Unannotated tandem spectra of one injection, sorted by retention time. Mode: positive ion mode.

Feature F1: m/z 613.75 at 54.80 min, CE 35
{309.23, 44}
{316.07, 64}
{367.31, 27}
{471.04, 91}
{569.12, 100}
{596.43, 80}
{610.95, 43}
{613.80, 19}

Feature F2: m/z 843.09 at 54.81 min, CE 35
{336.01, 47}
{626.22, 46}
{689.12, 14}
{824.36, 100}
{825.33, 24}

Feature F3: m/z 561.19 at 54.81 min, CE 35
{277.42, 17}
{500.47, 87}
{515.12, 15}
{516.80, 73}
{523.72, 100}
{540.00, 68}
{542.78, 26}
{551.96, 77}

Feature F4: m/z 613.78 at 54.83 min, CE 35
{171.50, 44}
{309.06, 52}
{318.29, 20}
{367.53, 33}
{377.92, 100}
{481.79, 68}
{518.39, 60}
{553.26, 27}
{577.12, 46}
{585.21, 35}
{595.98, 44}
{604.66, 19}

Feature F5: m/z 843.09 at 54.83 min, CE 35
{706.97, 81}
{817.46, 100}

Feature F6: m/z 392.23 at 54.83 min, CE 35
{149.03, 100}
{150.03, 35}
{167.25, 23}
{168.08, 14}
{172.05, 15}
{228.92, 11}
{260.65, 16}
{263.07, 5}
{268.96, 7}
{279.01, 9}
{279.68, 9}
{312.19, 10}
{328.59, 18}
{349.06, 14}
{356.73, 8}
{375.01, 18}

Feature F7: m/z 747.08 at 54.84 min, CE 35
{666.10, 21}
{744.59, 100}

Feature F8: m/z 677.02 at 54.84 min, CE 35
{210.81, 22}
{265.13, 24}
{277.93, 12}
{340.66, 10}
{381.00, 12}
{411.13, 22}
{550.96, 6}
{558.38, 18}
{560.44, 20}
{620.50, 7}
{623.46, 44}
{640.01, 15}
{640.90, 30}
{659.17, 100}
{660.90, 10}
{666.38, 12}
{672.16, 16}

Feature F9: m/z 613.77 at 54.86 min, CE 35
{304.96, 50}
{313.95, 73}
{379.38, 35}
{397.16, 51}
{537.48, 77}
{553.12, 48}
{559.66, 62}
{572.51, 81}
{577.36, 67}
{595.31, 80}
{596.26, 100}

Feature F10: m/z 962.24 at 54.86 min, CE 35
{895.58, 36}
{958.70, 100}
{962.28, 87}

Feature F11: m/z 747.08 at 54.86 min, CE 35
{577.12, 64}
{611.62, 10}
{677.81, 11}
{700.94, 52}
{703.89, 24}
{711.39, 44}
{728.30, 64}
{729.10, 100}
{746.76, 11}

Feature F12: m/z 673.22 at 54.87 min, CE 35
{381.29, 100}
{452.00, 50}

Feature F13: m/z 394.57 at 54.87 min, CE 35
{129.10, 12}
{137.06, 22}
{149.17, 16}
{180.88, 14}
{215.24, 14}
{239.50, 7}
{247.01, 7}
{255.16, 9}
{281.29, 11}
{311.25, 5}
{323.32, 11}
{326.80, 7}
{331.40, 8}
{335.97, 10}
{340.57, 4}
{345.15, 31}
{349.24, 11}
{352.84, 6}
{354.08, 15}
{359.19, 6}
{362.91, 7}
{367.02, 9}
{376.52, 5}
{377.60, 100}
{379.42, 7}

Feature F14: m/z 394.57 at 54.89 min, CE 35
{127.03, 8}
{196.76, 8}
{203.43, 13}
{207.01, 60}
{253.40, 10}
{280.73, 11}
{291.09, 31}
{294.17, 10}
{299.09, 33}
{306.09, 25}
{307.49, 31}
{327.32, 19}
{334.37, 13}
{336.82, 24}
{341.24, 100}
{344.55, 8}
{349.08, 39}
{353.24, 13}
{357.74, 20}
{358.84, 47}
{369.64, 14}
{376.36, 77}
{377.32, 83}
{385.33, 14}

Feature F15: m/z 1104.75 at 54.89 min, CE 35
{395.59, 20}
{399.62, 27}
{616.54, 15}
{1040.51, 27}
{1104.37, 100}

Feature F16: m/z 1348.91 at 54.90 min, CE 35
{1035.96, 100}
{1299.08, 46}

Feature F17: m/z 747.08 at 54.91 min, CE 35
{243.73, 10}
{714.74, 100}
{728.59, 18}
{729.76, 15}
{747.40, 17}

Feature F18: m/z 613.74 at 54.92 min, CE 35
{283.26, 11}
{369.41, 9}
{379.96, 14}
{390.96, 45}
{415.61, 14}
{443.99, 18}
{594.91, 33}
{596.37, 100}

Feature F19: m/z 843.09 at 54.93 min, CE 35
{226.86, 51}
{488.59, 51}
{806.19, 100}

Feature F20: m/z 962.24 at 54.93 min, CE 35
{405.92, 74}
{945.07, 100}

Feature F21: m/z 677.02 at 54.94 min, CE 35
{349.29, 32}
{399.50, 25}
{432.72, 44}
{443.34, 29}
{544.56, 40}
{564.66, 23}
{598.27, 26}
{631.00, 41}
{632.43, 100}
{641.53, 44}
{657.82, 41}
{659.16, 40}

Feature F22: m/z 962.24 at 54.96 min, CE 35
{325.02, 23}
{369.95, 100}
{807.86, 19}
{916.05, 75}
{948.58, 98}

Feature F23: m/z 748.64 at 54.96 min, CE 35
{425.66, 100}
{499.34, 29}
{730.64, 27}

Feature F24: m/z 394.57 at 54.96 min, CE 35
{114.80, 27}
{236.97, 37}
{267.02, 25}
{328.96, 12}
{358.28, 74}
{358.93, 18}
{376.33, 100}
{377.23, 30}

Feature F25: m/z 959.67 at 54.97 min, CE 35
{726.41, 21}
{823.97, 100}
{861.78, 17}
{923.32, 15}

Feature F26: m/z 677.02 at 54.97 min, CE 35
{283.53, 18}
{481.08, 100}
{499.06, 69}
{521.26, 40}
{629.92, 85}
{655.13, 37}
{659.03, 39}

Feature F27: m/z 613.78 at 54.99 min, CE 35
{226.96, 35}
{263.14, 98}
{329.19, 87}
{466.93, 42}
{491.80, 41}
{553.77, 42}
{562.52, 52}
{588.88, 78}
{592.03, 44}
{593.58, 39}
{596.21, 100}

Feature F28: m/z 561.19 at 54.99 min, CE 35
{239.39, 24}
{261.28, 9}
{309.17, 15}
{346.11, 50}
{371.33, 23}
{429.42, 10}
{435.27, 14}
{436.24, 14}
{442.08, 7}
{453.30, 16}
{463.04, 36}
{467.37, 8}
{479.43, 23}
{486.23, 30}
{487.02, 16}
{509.18, 17}
{514.08, 10}
{515.14, 25}
{516.38, 6}
{518.21, 45}
{520.61, 23}
{524.92, 43}
{543.38, 100}
{551.98, 55}
{554.43, 17}

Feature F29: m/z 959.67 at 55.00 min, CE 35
{909.88, 100}

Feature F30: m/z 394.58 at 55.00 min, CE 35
{133.89, 7}
{150.64, 11}
{156.98, 6}
{160.71, 4}
{185.04, 12}
{197.07, 8}
{223.18, 10}
{224.09, 6}
{239.22, 7}
{263.52, 11}
{266.24, 8}
{290.22, 4}
{294.12, 2}
{305.79, 5}
{313.02, 8}
{315.08, 9}
{318.53, 6}
{320.09, 5}
{326.10, 5}
{328.26, 3}
{332.10, 7}
{333.81, 18}
{335.46, 3}
{340.98, 20}
{345.21, 6}
{348.46, 6}
{349.18, 13}
{350.51, 7}
{352.71, 3}
{358.35, 35}
{359.36, 7}
{367.45, 6}
{374.43, 15}
{376.53, 91}
{377.29, 100}
{381.46, 11}

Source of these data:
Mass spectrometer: LTQ-FT (Thermo Fisher Scientific)
This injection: blank injection
Study: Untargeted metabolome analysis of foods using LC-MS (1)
